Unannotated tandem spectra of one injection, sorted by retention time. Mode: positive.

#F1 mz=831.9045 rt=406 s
M/Z | Abund
:-: | :-:
811.5999 | 100
810.5960 | 98
184.0733 | 53
786.5952 | 5

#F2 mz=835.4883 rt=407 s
M/Z | Abund
:-: | :-:
184.0735 | 100
185.0762 | 17
832.9261 | 5
124.9999 | 4

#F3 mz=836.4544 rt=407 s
M/Z | Abund
:-: | :-:
184.0737 | 100
185.0762 | 21
651.5317 | 9
186.0782 | 5

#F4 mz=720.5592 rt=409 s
M/Z | Abund
:-: | :-:
579.5228 | 100
578.5195 | 20
577.5163 | 14
184.0741 | 4

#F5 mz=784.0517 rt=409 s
M/Z | Abund
:-: | :-:
724.4934 | 100
784.0447 | 93
600.5076 | 65
184.0748 | 47
578.5128 | 39
577.5211 | 25
635.5600 | 20
762.0358 | 15
146.9831 | 7
314.2631 | 7
634.4131 | 7
578.4869 | 6

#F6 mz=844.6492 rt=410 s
M/Z | Abund
:-: | :-:
786.5975 | 100
844.6501 | 16
184.0734 | 12

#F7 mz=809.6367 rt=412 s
M/Z | Abund
:-: | :-:
651.5300 | 100
184.0734 | 96
750.5115 | 57
626.5142 | 56
792.5616 | 21
341.3066 | 15
786.6125 | 14
751.5832 | 13
354.2835 | 10
654.5401 | 9
267.2711 | 9
749.5099 | 9
653.2025 | 8
625.5042 | 8
786.5793 | 8
146.9827 | 8
649.4457 | 7
604.5339 | 7
385.2789 | 7
593.5443 | 7
310.3166 | 6
773.5113 | 6
807.0654 | 5
792.5359 | 5
653.5255 | 5
652.5471 | 5

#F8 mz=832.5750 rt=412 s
M/Z | Abund
:-: | :-:
832.5781 | 100
649.5158 | 14
773.5032 | 13
774.5953 | 9
184.0732 | 3
810.6000 | 2
627.5271 | 1
811.6060 | 1

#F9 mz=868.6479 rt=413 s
M/Z | Abund
:-: | :-:
810.5982 | 100
868.6459 | 14
184.0736 | 12

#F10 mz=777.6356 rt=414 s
M/Z | Abund
:-: | :-:
777.6370 | 100
719.5726 | 57
184.0723 | 35
636.5367 | 7
718.5671 | 6
387.2885 | 5
390.2731 | 3
264.2704 | 3

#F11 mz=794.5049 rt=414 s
M/Z | Abund
:-: | :-:
653.5363 | 100
652.5348 | 36
651.5304 | 13

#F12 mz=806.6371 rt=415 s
M/Z | Abund
:-: | :-:
651.5276 | 100
748.5793 | 28
184.0727 | 10
653.5371 | 6

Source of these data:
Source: Mus musculus
Material: Retina
Genotype: db/m control
Method: positive ion mode
Health: control
Dataset: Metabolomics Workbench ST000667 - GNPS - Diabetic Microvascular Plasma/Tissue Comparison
